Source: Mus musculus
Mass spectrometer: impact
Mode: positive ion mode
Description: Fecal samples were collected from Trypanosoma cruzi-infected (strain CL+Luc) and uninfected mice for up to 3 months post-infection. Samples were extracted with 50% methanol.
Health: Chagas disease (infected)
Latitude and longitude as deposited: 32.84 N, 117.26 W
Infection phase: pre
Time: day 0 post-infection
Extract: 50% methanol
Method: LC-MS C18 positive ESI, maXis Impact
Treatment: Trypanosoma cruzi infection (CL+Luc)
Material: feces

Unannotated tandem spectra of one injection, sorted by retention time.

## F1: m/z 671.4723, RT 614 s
{"mz": [447.2944, 668.4526, 117.0963, 505.3365, 175.1370, 389.2537, 668.1199, 563.3777, 621.4187, 157.1271, 405.2497, 668.7887, 446.2894, 637.4135, 463.2907, 475.3114, 579.3730, 521.3322, 115.0800, 99.0856, 417.2681, 433.2798],
 "intensity": [100, 98, 91, 82, 81, 71, 71, 69, 66, 54, 53, 52, 49, 48, 47, 47, 46, 45, 42, 41, 40, 39]}

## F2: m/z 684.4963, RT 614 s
{"mz": [682.4547, 682.1220, 447.2948, 117.0959, 682.7906, 505.3355, 389.2533, 175.1375, 679.4630, 681.4448, 621.4200, 563.3787, 468.3030, 439.2815, 410.2590, 391.2334, 623.3997, 233.1781, 449.2743, 157.1264, 409.2697, 497.3245],
 "intensity": [100, 73, 71, 67, 64, 56, 54, 54, 50, 49, 47, 46, 42, 41, 37, 37, 37, 34, 34, 33, 33, 31]}

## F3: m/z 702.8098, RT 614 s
{"mz": [702.8105, 447.2953, 505.3366, 621.4197, 679.4631, 563.3777, 389.2530, 432.2731, 461.2939, 117.0959, 490.3140, 519.3358, 175.1367, 403.2520, 377.2168, 667.4261, 435.2599, 438.2923, 548.3568, 409.2701, 380.2490, 609.3864],
 "intensity": [100, 10, 10, 10, 9, 9, 9, 9, 9, 8, 8, 7, 7, 6, 6, 6, 5, 5, 5, 5, 5, 5]}

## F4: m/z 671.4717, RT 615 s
{"mz": [117.0956, 447.2952, 505.3349, 621.4194, 389.2531, 563.3773, 175.1365, 637.4158, 405.2475, 463.2900, 475.3088, 579.3716, 446.2860, 521.3303, 99.0853, 157.1266, 115.0803, 668.4528, 504.3308, 233.1783, 417.2676, 665.4459],
 "intensity": [100, 97, 86, 74, 73, 73, 66, 54, 51, 50, 49, 49, 47, 44, 43, 42, 41, 40, 37, 36, 36, 36]}

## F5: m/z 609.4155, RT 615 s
{"mz": [609.4153, 447.2952, 505.3359, 389.2536, 563.3781, 409.2702, 117.0959, 438.2907, 467.3115, 313.2022, 175.1368, 380.2508, 496.3315, 351.2285, 331.2115, 506.3397, 467.8133, 448.2977, 371.2433, 564.3821, 409.7723, 525.3547],
 "intensity": [100, 9, 8, 8, 7, 5, 4, 4, 4, 3, 3, 3, 3, 3, 3, 2, 2, 2, 2, 2, 2, 2]}

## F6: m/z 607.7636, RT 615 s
{"mz": [447.2945, 505.3362, 389.2533, 563.3781, 117.0957, 409.2697, 467.3109, 438.2903, 175.1370, 380.2490, 496.3342, 448.2990, 331.2121, 371.2437, 313.2004, 506.3399, 564.3814, 186.1289, 438.7920, 467.8134, 525.3528, 351.2273],
 "intensity": [100, 98, 86, 78, 47, 46, 46, 43, 35, 35, 35, 31, 30, 27, 26, 25, 25, 23, 22, 22, 21, 20]}

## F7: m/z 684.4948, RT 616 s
{"mz": [682.4547, 682.1213, 682.7906, 447.2937, 117.0958, 505.3345, 679.4612, 175.1369, 563.3779, 389.2536, 681.4434, 621.4189, 468.3023, 439.2812, 409.2683, 623.4006, 410.2611, 391.2324, 526.3438, 497.3232, 449.2752, 565.3573],
 "intensity": [100, 68, 60, 52, 52, 45, 43, 41, 39, 36, 36, 36, 32, 31, 28, 27, 26, 26, 25, 25, 25, 24]}

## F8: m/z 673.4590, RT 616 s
{"mz": [673.4579, 447.2945, 505.3353, 389.2524, 563.3779, 621.4194, 117.0956, 475.3079, 446.2864, 504.3299, 637.4147, 409.2700, 463.2892, 417.2672, 175.1368, 388.2456, 405.2483, 579.3722, 380.2497, 438.2926, 533.3507, 521.3308],
 "intensity": [100, 11, 9, 8, 8, 7, 7, 6, 6, 6, 6, 5, 5, 5, 5, 5, 5, 5, 5, 4, 4, 4]}

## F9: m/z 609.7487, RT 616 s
{"mz": [609.7487, 447.2936, 563.3774, 505.3365, 389.2526, 438.2890, 409.2679, 117.0952, 467.3113, 380.2478, 313.2003, 496.3309, 331.2109, 175.1363, 467.8126, 351.2275, 448.2960, 564.3807, 371.2414, 438.7908, 525.3502, 409.7709],
 "intensity": [100, 10, 8, 8, 8, 5, 4, 4, 4, 3, 3, 3, 3, 3, 3, 3, 2, 2, 2, 2, 2, 2]}

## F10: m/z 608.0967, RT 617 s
{"mz": [447.2946, 389.2520, 505.3362, 563.3770, 438.2902, 409.2700, 117.0956, 380.2478, 467.3106, 175.1364, 496.3317, 313.2013, 331.2117, 371.2424, 564.3816, 506.3379, 448.2986, 186.1281, 525.3533, 438.7911, 467.8114, 157.1086],
 "intensity": [100, 84, 78, 77, 41, 41, 38, 36, 35, 33, 30, 28, 25, 25, 23, 22, 22, 21, 21, 20, 19, 18]}

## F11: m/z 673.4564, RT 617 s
{"mz": [673.4574, 447.2939, 505.3350, 621.4193, 563.3768, 389.2534, 446.2872, 417.2667, 117.0951, 475.3080, 409.2679, 405.2470, 504.3286, 637.4111, 438.2900, 175.1362, 463.2894, 579.3725, 380.2480, 388.2450, 521.3297, 533.3507],
 "intensity": [100, 10, 9, 8, 8, 7, 7, 7, 6, 6, 6, 6, 5, 5, 5, 5, 5, 5, 5, 5, 4, 4]}

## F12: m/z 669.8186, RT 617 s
{"mz": [447.2937, 117.0953, 505.3354, 621.4182, 389.2516, 563.3761, 175.1364, 637.4134, 446.2864, 405.2472, 475.3079, 504.3283, 417.2662, 579.3715, 463.2878, 438.2887, 521.3313, 380.2495, 409.2679, 467.3090, 233.1779, 388.2464],
 "intensity": [100, 97, 91, 88, 82, 75, 67, 61, 58, 56, 55, 53, 52, 52, 51, 50, 46, 45, 44, 41, 41, 41]}

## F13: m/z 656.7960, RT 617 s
{"mz": [447.2946, 505.3353, 117.0955, 563.3771, 389.2530, 621.4190, 651.4297, 593.3858, 419.2624, 477.3043, 175.1375, 424.2745, 453.2945, 653.7748, 361.2211, 535.3478, 395.2529, 157.1257, 438.2887, 511.3349, 482.3124, 233.1783],
 "intensity": [100, 87, 79, 78, 78, 77, 66, 64, 62, 57, 55, 52, 52, 48, 46, 43, 40, 40, 37, 34, 33, 32]}

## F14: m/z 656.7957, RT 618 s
{"mz": [447.2939, 117.0958, 505.3358, 621.4185, 563.3773, 651.4297, 419.2639, 175.1365, 477.3048, 593.3884, 389.2521, 535.3471, 482.3155, 424.2736, 453.2950, 361.2220, 653.4376, 409.2687, 438.2883, 467.3116, 380.2479, 511.3359],
 "intensity": [100, 94, 87, 82, 76, 76, 72, 66, 65, 65, 62, 54, 49, 48, 45, 44, 38, 37, 36, 36, 36, 35]}

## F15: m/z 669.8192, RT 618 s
{"mz": [447.2940, 505.3348, 117.0955, 621.4177, 389.2530, 667.7797, 446.2878, 563.3767, 175.1367, 637.4137, 409.2687, 667.4446, 417.2672, 405.2477, 475.3077, 668.1139, 463.2896, 579.3720, 504.3280, 380.2473, 157.1263, 438.2904],
 "intensity": [100, 91, 84, 76, 73, 67, 63, 63, 61, 60, 56, 55, 54, 54, 51, 51, 50, 49, 48, 45, 45, 41]}

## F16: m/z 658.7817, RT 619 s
{"mz": [658.7825, 447.2942, 505.3354, 621.4181, 389.2530, 651.4312, 453.2942, 419.2637, 563.3768, 424.2739, 117.0953, 482.3152, 593.3874, 477.3048, 395.2544, 409.2696, 438.2899, 535.3467, 361.2215, 511.3354, 175.1367, 380.2470],
 "intensity": [100, 10, 9, 9, 8, 8, 8, 7, 7, 6, 6, 6, 6, 6, 6, 6, 5, 5, 5, 5, 5, 5]}

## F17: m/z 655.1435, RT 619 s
{"mz": [447.2942, 621.4194, 505.3352, 117.0953, 563.3768, 389.2545, 651.4291, 419.2639, 477.3051, 175.1360, 593.3885, 453.2951, 424.2747, 535.3466, 482.3151, 395.2545, 409.2699, 438.2899, 361.2216, 652.4390, 380.2477, 511.3348],
 "intensity": [100, 79, 78, 74, 72, 72, 70, 68, 64, 63, 62, 62, 59, 56, 47, 46, 46, 42, 40, 39, 39, 38]}

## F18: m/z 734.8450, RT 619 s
{"mz": [117.0956, 175.1369, 731.8243, 731.4866, 157.1269, 679.4616, 621.4156, 99.0854, 505.3346, 731.1526, 447.2944, 233.1772, 133.0902, 115.0797, 563.3761, 389.2531, 87.0494, 483.3050, 732.1622, 512.3245, 433.2787, 425.2648],
 "intensity": [100, 75, 66, 66, 63, 52, 51, 50, 49, 47, 45, 44, 43, 43, 38, 37, 34, 31, 31, 29, 29, 28]}

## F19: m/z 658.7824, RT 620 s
{"mz": [658.7825, 447.2940, 389.2538, 505.3362, 621.4206, 651.4308, 563.3777, 419.2630, 453.2960, 117.0955, 424.2747, 482.3166, 395.2539, 477.3045, 438.2902, 593.3873, 467.3115, 409.2689, 361.2212, 511.3356, 535.3465, 380.2487],
 "intensity": [100, 11, 9, 8, 8, 8, 8, 7, 7, 7, 6, 6, 6, 6, 6, 5, 5, 5, 5, 5, 5, 5]}

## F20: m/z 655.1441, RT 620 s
{"mz": [447.2943, 621.4189, 505.3368, 389.2519, 563.3789, 651.4321, 117.0955, 419.2631, 593.3876, 477.3049, 453.2958, 424.2747, 175.1366, 482.3169, 395.2542, 535.3463, 361.2213, 409.2691, 511.3380, 438.2886, 652.4391, 233.1776],
 "intensity": [100, 84, 81, 80, 79, 75, 70, 69, 65, 61, 58, 57, 55, 54, 52, 49, 48, 47, 45, 45, 44, 38]}

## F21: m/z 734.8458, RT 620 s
{"mz": [117.0955, 175.1368, 731.4883, 447.2950, 157.1260, 621.4217, 563.3783, 731.8222, 679.4628, 505.3358, 731.1539, 233.1783, 389.2530, 99.0855, 115.0800, 425.2640, 711.4554, 454.2857, 653.4092, 133.0902, 732.1584, 483.3052],
 "intensity": [100, 86, 76, 71, 63, 55, 54, 54, 54, 52, 51, 47, 46, 46, 41, 40, 39, 38, 36, 35, 32, 32]}

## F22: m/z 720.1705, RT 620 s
{"mz": [117.0956, 716.8161, 717.1499, 175.1367, 157.1263, 505.3357, 447.2940, 99.0853, 233.1777, 563.3783, 679.4610, 389.2525, 115.0795, 133.0908, 717.4839, 716.4780, 621.4182, 665.4442, 709.4724, 490.3138, 433.2795, 695.4601],
 "intensity": [100, 93, 90, 76, 66, 63, 52, 51, 49, 48, 48, 45, 45, 43, 41, 39, 38, 36, 35, 35, 35, 35]}

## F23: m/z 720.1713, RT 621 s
{"mz": [117.0955, 716.8148, 175.1369, 447.2963, 717.1513, 389.2545, 621.4207, 563.3779, 233.1781, 505.3374, 99.0857, 679.4608, 157.1266, 115.0800, 716.4806, 461.2955, 133.0905, 87.0496, 491.3195, 377.2174, 667.4308, 665.4467],
 "intensity": [100, 61, 61, 60, 57, 47, 45, 45, 44, 44, 42, 41, 40, 38, 37, 35, 34, 33, 31, 30, 29, 29]}

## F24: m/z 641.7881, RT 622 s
{"mz": [447.2953, 117.0959, 505.3362, 433.2790, 389.2546, 563.3788, 621.4219, 491.3208, 549.3631, 607.4052, 431.2808, 639.1025, 638.6732, 638.7655, 402.2629, 175.1370, 638.9232, 460.3031, 375.2387, 409.2693, 489.3243, 438.2911],
 "intensity": [100, 95, 83, 79, 77, 76, 73, 62, 60, 59, 57, 52, 51, 48, 47, 46, 45, 44, 43, 40, 39, 37]}

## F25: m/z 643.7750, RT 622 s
{"mz": [643.7740, 447.2942, 505.3368, 621.4196, 117.0961, 389.2537, 433.2779, 491.3207, 607.4051, 375.2364, 431.2850, 563.3763, 402.2615, 409.2711, 175.1362, 549.3633, 460.3035, 489.3272, 467.3092, 438.2914, 373.2410, 641.1879],
 "intensity": [100, 7, 7, 6, 6, 6, 5, 5, 5, 5, 5, 5, 4, 4, 4, 4, 4, 4, 4, 3, 3, 3]}

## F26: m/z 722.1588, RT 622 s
{"mz": [722.1581, 447.2953, 117.0956, 505.3374, 621.4205, 563.3788, 461.2945, 679.4641, 389.2544, 490.3137, 432.2742, 157.1263, 409.2695, 519.3364, 438.2924, 175.1371, 548.3572, 133.0904, 403.2518, 374.2327, 433.2773, 467.3111],
 "intensity": [100, 8, 8, 7, 6, 6, 6, 5, 5, 5, 5, 5, 4, 4, 4, 4, 4, 4, 4, 4, 4, 4]}

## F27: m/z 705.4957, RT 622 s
{"mz": [702.4776, 117.0957, 702.1417, 702.8098, 175.1372, 447.2947, 157.1264, 99.0851, 505.3363, 233.1790, 419.2638, 389.2519, 621.4190, 563.3785, 679.4597, 477.3053, 535.3456, 651.4326, 115.0798, 703.1473, 681.4431, 424.2757],
 "intensity": [100, 86, 76, 66, 62, 47, 45, 41, 41, 38, 37, 37, 37, 36, 35, 34, 32, 32, 31, 29, 29, 29]}

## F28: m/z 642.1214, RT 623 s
{"mz": [447.2939, 505.3366, 389.2532, 433.2795, 491.3214, 563.3788, 621.4193, 117.0955, 607.4053, 549.3634, 402.2641, 431.2834, 375.2381, 460.3052, 175.1371, 489.3229, 409.2692, 438.2904, 157.1256, 380.2487, 467.3115, 313.2015],
 "intensity": [100, 92, 89, 79, 77, 75, 75, 72, 72, 61, 60, 56, 54, 53, 52, 43, 39, 37, 34, 34, 32, 32]}

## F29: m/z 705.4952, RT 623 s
{"mz": [117.0957, 702.4737, 175.1369, 702.1425, 447.2955, 505.3367, 157.1261, 621.4181, 563.3774, 679.4619, 389.2537, 391.2337, 681.4422, 702.8070, 233.1781, 651.4301, 115.0805, 99.0860, 623.3996, 449.2715, 593.3896, 419.2651],
 "intensity": [100, 78, 76, 62, 59, 52, 51, 50, 49, 48, 44, 39, 38, 38, 37, 36, 36, 34, 34, 34, 32, 32]}

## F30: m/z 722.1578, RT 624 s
{"mz": [722.1576, 447.2945, 117.0958, 621.4193, 389.2542, 505.3369, 679.4606, 563.3781, 490.3154, 519.3365, 461.2939, 438.2912, 175.1369, 403.2518, 548.3551, 432.2733, 409.2693, 467.3115, 667.4263, 577.3776, 157.1254, 377.2184],
 "intensity": [100, 8, 7, 7, 7, 7, 7, 7, 6, 6, 6, 6, 6, 5, 5, 5, 5, 5, 5, 4, 4, 4]}

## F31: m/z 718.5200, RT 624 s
{"mz": [716.4788, 716.1440, 716.8140, 117.0958, 679.4612, 447.2943, 505.3360, 175.1364, 621.4202, 461.2932, 563.3774, 389.2533, 432.2731, 519.3367, 409.2697, 438.2902, 490.3153, 667.4290, 467.3125, 99.0859, 609.3840, 157.1258],
 "intensity": [100, 84, 73, 64, 56, 56, 55, 55, 52, 46, 45, 42, 41, 38, 38, 38, 38, 34, 33, 33, 33, 32]}

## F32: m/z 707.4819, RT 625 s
{"mz": [707.4817, 447.2952, 117.0955, 439.2820, 505.3361, 563.3765, 468.3012, 621.4182, 679.4613, 389.2527, 497.3222, 175.1370, 410.2605, 526.3453, 409.2693, 438.2894, 99.0858, 681.4451, 467.3095, 391.2331, 555.3637, 449.2746],
 "intensity": [100, 9, 7, 7, 7, 7, 7, 6, 6, 6, 6, 6, 5, 5, 5, 5, 5, 5, 4, 4, 4, 4]}

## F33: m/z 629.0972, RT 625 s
{"mz": [629.0974, 447.2951, 505.3349, 563.3798, 621.4205, 389.2530, 409.2711, 438.2906, 467.3119, 117.0956, 175.1366, 496.3332, 380.2491, 627.4169, 622.4224, 313.2010, 371.2444, 438.7920, 186.1282, 448.2982, 467.8138, 506.3387],
 "intensity": [100, 12, 9, 9, 9, 8, 7, 7, 6, 5, 5, 5, 5, 4, 4, 4, 3, 3, 3, 3, 3, 3]}

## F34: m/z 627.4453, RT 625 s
{"mz": [447.2947, 621.4197, 505.3355, 389.2525, 563.3773, 117.0952, 438.2896, 409.2683, 624.4225, 467.3099, 175.1373, 496.3312, 380.2493, 624.0892, 313.2032, 622.4238, 448.2979, 186.1275, 438.7924, 506.3409, 371.2427, 564.3816],
 "intensity": [100, 90, 88, 86, 76, 54, 50, 47, 46, 44, 37, 36, 35, 32, 29, 28, 28, 27, 26, 26, 25, 25]}

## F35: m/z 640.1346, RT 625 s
{"mz": [447.2944, 505.3365, 621.4195, 389.2529, 563.3792, 433.2784, 117.0957, 491.3227, 607.4043, 549.3613, 431.2807, 460.3044, 375.2381, 402.2623, 175.1362, 438.2905, 489.3231, 409.2708, 467.3123, 373.2399, 380.2490, 518.3456],
 "intensity": [100, 90, 89, 82, 82, 81, 70, 69, 68, 66, 58, 58, 57, 51, 51, 46, 46, 45, 42, 41, 41, 34]}

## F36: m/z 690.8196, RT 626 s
{"mz": [117.0957, 687.7975, 447.2939, 505.3351, 175.1362, 389.2527, 563.3780, 621.4199, 687.4666, 688.1377, 679.4625, 446.2870, 405.2481, 688.4683, 637.4146, 157.1263, 233.1778, 579.3735, 417.2670, 521.3317, 504.3298, 463.2879],
 "intensity": [100, 99, 82, 77, 76, 71, 71, 65, 64, 63, 63, 60, 59, 58, 52, 52, 50, 47, 46, 46, 43, 43]}

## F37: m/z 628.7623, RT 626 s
{"mz": [628.7624, 447.2947, 621.4189, 505.3358, 389.2524, 563.3768, 409.2698, 438.2900, 467.3104, 117.0953, 380.2496, 496.3324, 313.2016, 175.1367, 622.4220, 331.2118, 467.8134, 525.3530, 371.2438, 409.7723, 448.2995, 506.3393],
 "intensity": [100, 11, 10, 9, 8, 8, 7, 6, 5, 5, 4, 4, 3, 3, 3, 3, 3, 3, 3, 3, 3, 3]}

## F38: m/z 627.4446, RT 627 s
{"mz": [447.2944, 621.4195, 563.3788, 505.3371, 389.2527, 438.2891, 117.0956, 409.2697, 467.3108, 380.2473, 175.1368, 496.3323, 622.4246, 525.3542, 351.2280, 313.2013, 371.2431, 438.7927, 331.2119, 448.2990, 233.1782, 186.1281],
 "intensity": [100, 80, 79, 78, 74, 47, 47, 45, 37, 36, 34, 30, 29, 26, 24, 23, 23, 23, 22, 22, 21, 21]}

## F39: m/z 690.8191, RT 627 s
{"mz": [117.0954, 175.1371, 563.3787, 447.2951, 505.3362, 621.4180, 679.4631, 405.2462, 463.2879, 389.2521, 637.4133, 687.7972, 417.2663, 233.1777, 475.3092, 579.3719, 157.1252, 504.3286, 388.2467, 521.3304, 446.2878, 688.4684],
 "intensity": [100, 81, 76, 74, 71, 70, 68, 58, 58, 56, 52, 52, 50, 49, 48, 47, 46, 45, 42, 42, 42, 41]}

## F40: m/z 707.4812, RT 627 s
{"mz": [707.4810, 447.2949, 117.0956, 679.4609, 468.3009, 439.2808, 505.3353, 563.3781, 621.4185, 389.2542, 681.4397, 438.2878, 410.2609, 497.3234, 409.2673, 526.3436, 175.1368, 391.2324, 467.3086, 381.2391, 449.2748, 497.8233],
 "intensity": [100, 9, 8, 7, 7, 7, 7, 7, 7, 7, 6, 6, 6, 6, 5, 5, 5, 5, 5, 4, 4, 4]}

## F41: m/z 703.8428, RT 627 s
{"mz": [701.8023, 701.4687, 702.1375, 447.2942, 505.3361, 389.2532, 175.1367, 117.0953, 621.4186, 679.4621, 468.3029, 563.3778, 391.2333, 439.2809, 681.4411, 409.2691, 438.2883, 623.3998, 410.2592, 526.3434, 497.3217, 467.3104],
 "intensity": [100, 75, 67, 66, 64, 64, 61, 60, 57, 56, 55, 54, 46, 46, 43, 41, 40, 40, 39, 37, 37, 37]}

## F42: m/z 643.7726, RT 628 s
{"mz": [643.7722, 447.2942, 621.4201, 505.3374, 433.2800, 642.1768, 563.3762, 389.2529, 491.3197, 607.4062, 117.0955, 431.2809, 460.3036, 641.9270, 549.3610, 402.2610, 409.2710, 375.2368, 489.3229, 438.2896, 467.3112, 373.2397],
 "intensity": [100, 6, 6, 5, 5, 5, 5, 5, 4, 4, 4, 4, 4, 4, 4, 4, 3, 3, 3, 3, 3, 3]}

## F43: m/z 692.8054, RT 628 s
{"mz": [692.8052, 447.2948, 505.3359, 389.2529, 679.4620, 417.2668, 563.3771, 621.4189, 446.2866, 117.0953, 409.2684, 475.3086, 405.2479, 504.3293, 637.4138, 175.1371, 438.2907, 533.3508, 388.2452, 467.3122, 380.2497, 463.2903],
 "intensity": [100, 8, 8, 8, 7, 7, 7, 6, 6, 6, 5, 5, 5, 5, 5, 5, 5, 4, 4, 4, 4, 4]}

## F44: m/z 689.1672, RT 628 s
{"mz": [117.0954, 447.2940, 505.3361, 563.3788, 679.4615, 175.1367, 621.4191, 389.2532, 446.2886, 637.4149, 417.2674, 475.3089, 504.3273, 405.2486, 409.2686, 463.2889, 521.3309, 579.3705, 157.1260, 233.1776, 687.4627, 388.2448],
 "intensity": [100, 97, 92, 84, 81, 80, 76, 75, 73, 65, 64, 62, 60, 58, 54, 51, 51, 49, 49, 48, 47, 47]}

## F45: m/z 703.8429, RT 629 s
{"mz": [701.8026, 701.4683, 447.2941, 702.1370, 679.4611, 175.1364, 505.3369, 563.3784, 621.4185, 117.0953, 468.3028, 439.2821, 389.2534, 681.4436, 438.2887, 677.7945, 409.2691, 497.3212, 678.1310, 410.2602, 623.4006, 233.1779],
 "intensity": [100, 86, 86, 78, 75, 69, 68, 66, 66, 63, 62, 61, 55, 54, 53, 53, 50, 48, 45, 43, 43, 43]}

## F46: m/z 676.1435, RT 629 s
{"mz": [447.2954, 505.3363, 117.0956, 673.1236, 651.4311, 389.2527, 621.4195, 175.1368, 563.3774, 477.3041, 419.2625, 593.3892, 453.2940, 672.7913, 482.3166, 535.3476, 424.2724, 233.1785, 157.1260, 395.2534, 361.2200, 673.4563],
 "intensity": [100, 87, 80, 78, 74, 73, 73, 72, 70, 69, 64, 64, 60, 56, 55, 54, 54, 47, 46, 45, 44, 43]}

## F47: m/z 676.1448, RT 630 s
{"mz": [447.2952, 117.0956, 175.1369, 563.3804, 505.3372, 651.4310, 621.4214, 389.2528, 419.2650, 593.3908, 424.2742, 477.3052, 535.3468, 453.2976, 673.1246, 409.2702, 361.2235, 395.2557, 438.2924, 511.3394, 157.1262, 482.3187],
 "intensity": [100, 84, 80, 79, 76, 73, 70, 69, 68, 61, 59, 58, 57, 55, 54, 47, 45, 44, 44, 44, 43, 40]}

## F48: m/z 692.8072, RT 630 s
{"mz": [692.8072, 447.2947, 505.3374, 621.4198, 446.2874, 679.4605, 475.3091, 389.2525, 563.3784, 117.0958, 504.3301, 417.2672, 438.2913, 388.2469, 409.2696, 175.1372, 463.2905, 405.2479, 467.3118, 380.2499, 533.3513, 637.4148],
 "intensity": [100, 9, 8, 7, 7, 7, 7, 7, 6, 6, 6, 6, 6, 5, 5, 5, 5, 5, 5, 5, 4, 4]}

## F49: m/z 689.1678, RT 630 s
{"mz": [447.2953, 117.0961, 621.4193, 505.3362, 679.4612, 446.2882, 475.3088, 389.2531, 563.3777, 417.2674, 175.1372, 405.2477, 687.1292, 637.4149, 686.7935, 438.2914, 504.3302, 463.2892, 388.2459, 579.3740, 687.4645, 467.3117],
 "intensity": [100, 95, 89, 82, 79, 72, 69, 68, 68, 67, 65, 61, 58, 56, 54, 53, 53, 51, 49, 49, 48, 48]}

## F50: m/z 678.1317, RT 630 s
{"mz": [678.1314, 447.2970, 389.2537, 505.3371, 621.4203, 424.2752, 563.3779, 453.2964, 651.4312, 477.3060, 409.2707, 117.0959, 419.2646, 535.3475, 395.2548, 467.3120, 482.3184, 511.3383, 593.3923, 438.2927, 175.1367, 361.2217],
 "intensity": [100, 9, 9, 8, 8, 8, 8, 7, 7, 6, 6, 6, 6, 6, 6, 6, 6, 6, 6, 5, 5, 5]}

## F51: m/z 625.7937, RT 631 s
{"mz": [447.2956, 621.4201, 505.3366, 389.2535, 563.3795, 438.2917, 409.2699, 467.3124, 380.2495, 496.3329, 117.0958, 175.1373, 313.2018, 525.3531, 622.4236, 331.2119, 371.2427, 438.7924, 409.7724, 351.2287, 448.3000, 467.8135],
 "intensity": [100, 95, 85, 82, 76, 58, 54, 50, 44, 40, 40, 30, 29, 29, 28, 26, 26, 26, 24, 24, 24, 23]}

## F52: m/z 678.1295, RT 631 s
{"mz": [678.1301, 447.2939, 505.3362, 389.2520, 453.2963, 621.4187, 117.0955, 419.2634, 563.3779, 651.4289, 424.2751, 395.2547, 593.3881, 477.3040, 482.3152, 467.3101, 438.2903, 409.2693, 511.3379, 535.3483, 380.2487, 361.2213],
 "intensity": [100, 9, 8, 8, 8, 8, 7, 7, 7, 7, 7, 6, 6, 6, 6, 6, 6, 6, 5, 4, 4, 4]}

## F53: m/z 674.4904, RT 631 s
{"mz": [447.2945, 563.3777, 505.3365, 117.0954, 651.4299, 621.4199, 424.2755, 419.2625, 389.2523, 453.2948, 477.3049, 175.1366, 593.3885, 511.3398, 482.3166, 438.2907, 535.3478, 395.2533, 361.2217, 409.2698, 467.3109, 366.2341],
 "intensity": [100, 93, 89, 88, 87, 86, 80, 78, 76, 75, 71, 67, 66, 62, 61, 59, 59, 58, 57, 55, 48, 45]}

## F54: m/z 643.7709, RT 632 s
{"mz": [643.7720, 642.1772, 641.9243, 447.2932, 505.3351, 563.3752, 621.4212, 640.9335, 117.0952, 389.2525, 433.2786, 641.4349, 641.1846, 460.3024, 467.3102, 491.3178, 607.4026, 175.1371, 438.2911, 549.3627, 431.2824, 375.2373],
 "intensity": [100, 20, 16, 7, 7, 6, 6, 5, 5, 5, 5, 5, 5, 5, 4, 4, 4, 4, 4, 4, 4, 4]}

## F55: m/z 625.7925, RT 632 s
{"mz": [447.2948, 621.4186, 505.3356, 563.3784, 389.2524, 438.2904, 409.2696, 467.3106, 380.2485, 117.0951, 496.3311, 175.1370, 525.3543, 622.4237, 371.2429, 313.2015, 438.7919, 351.2265, 331.2115, 506.3391, 448.2961, 564.3817],
 "intensity": [100, 94, 92, 82, 81, 59, 55, 50, 43, 39, 38, 33, 31, 30, 29, 29, 28, 28, 27, 24, 23, 22]}

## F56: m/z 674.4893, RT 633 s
{"mz": [117.0954, 447.2935, 505.3351, 419.2628, 563.3761, 621.4161, 389.2524, 651.4280, 453.2935, 593.3868, 175.1366, 482.3134, 424.2729, 477.3033, 361.2211, 409.2694, 438.2901, 511.3359, 467.3087, 395.2523, 535.3448, 380.2477],
 "intensity": [100, 96, 84, 80, 79, 77, 76, 74, 74, 72, 65, 65, 63, 60, 58, 54, 54, 51, 51, 49, 49, 44]}

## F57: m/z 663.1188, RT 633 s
{"mz": [663.1187, 447.2938, 505.3322, 389.2523, 621.4175, 563.3762, 117.0947, 433.2763, 607.4012, 402.2597, 175.1363, 409.2694, 375.2364, 460.3020, 489.3211, 549.3613, 491.3183, 380.2467, 438.2896, 431.2811, 518.3444, 373.2394],
 "intensity": [100, 7, 7, 7, 6, 6, 6, 6, 5, 5, 5, 5, 5, 5, 4, 4, 4, 4, 4, 4, 4, 4]}

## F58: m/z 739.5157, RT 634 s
{"mz": [117.0954, 175.1360, 736.4927, 736.1570, 737.4998, 735.8244, 157.1250, 99.0852, 679.4591, 233.1777, 621.4182, 447.2930, 115.0797, 389.2539, 505.3357, 563.3761, 519.3366, 725.4642, 490.3157, 433.2762, 186.1275, 736.8281],
 "intensity": [100, 90, 83, 80, 62, 56, 56, 53, 51, 51, 50, 48, 46, 46, 45, 44, 42, 42, 41, 36, 36, 35]}

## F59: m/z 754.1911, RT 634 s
{"mz": [117.0959, 175.1358, 679.4586, 621.4161, 157.1258, 447.2922, 737.5038, 750.8318, 563.3758, 750.4989, 505.3362, 115.0795, 233.1778, 711.4472, 133.0902, 751.1687, 653.4089, 99.0842, 483.3060, 389.2515, 541.3447, 438.2869],
 "intensity": [100, 87, 67, 67, 63, 62, 62, 60, 58, 58, 54, 47, 46, 45, 43, 43, 41, 40, 40, 37, 37, 37]}

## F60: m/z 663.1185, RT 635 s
{"mz": [663.1184, 447.2926, 389.2524, 505.3346, 117.0954, 621.4182, 563.3769, 433.2781, 607.4035, 491.3189, 431.2794, 402.2596, 409.2681, 438.2876, 489.3234, 549.3610, 375.2367, 460.3011, 467.3112, 373.2382, 175.1363, 380.2483],
 "intensity": [100, 7, 7, 6, 6, 6, 6, 5, 5, 5, 5, 5, 5, 5, 4, 4, 4, 4, 4, 3, 3, 3]}

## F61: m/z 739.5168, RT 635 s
{"mz": [117.0954, 175.1363, 736.1591, 736.4930, 447.2952, 737.5018, 679.4583, 505.3351, 157.1258, 233.1771, 99.0855, 621.4180, 389.2526, 735.8235, 563.3748, 667.4240, 725.4662, 519.3345, 490.3123, 435.2562, 151.0894, 461.2886],
 "intensity": [100, 83, 76, 73, 65, 64, 64, 57, 54, 53, 51, 49, 49, 49, 49, 46, 45, 41, 41, 40, 40, 40]}

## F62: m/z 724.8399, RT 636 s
{"mz": [117.0952, 721.8190, 721.4858, 175.1369, 157.1259, 447.2934, 563.3780, 679.4612, 722.1536, 233.1774, 115.0793, 505.3330, 99.0853, 389.2530, 621.4172, 709.4688, 721.1519, 439.2804, 419.2624, 468.3011, 391.2316, 438.2884],
 "intensity": [100, 94, 89, 79, 59, 55, 53, 53, 51, 48, 48, 48, 46, 46, 43, 43, 41, 38, 38, 38, 38, 35]}

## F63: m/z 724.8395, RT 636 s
{"mz": [117.0954, 721.4852, 175.1361, 621.4162, 447.2935, 679.4592, 157.1262, 99.0855, 505.3328, 563.3754, 721.8174, 233.1775, 681.4387, 389.2523, 438.2859, 497.3199, 449.2711, 468.2998, 439.2788, 526.3430, 410.2570, 409.2696],
 "intensity": [100, 88, 86, 64, 63, 62, 60, 58, 58, 56, 55, 52, 48, 46, 43, 42, 41, 40, 40, 39, 39, 38]}
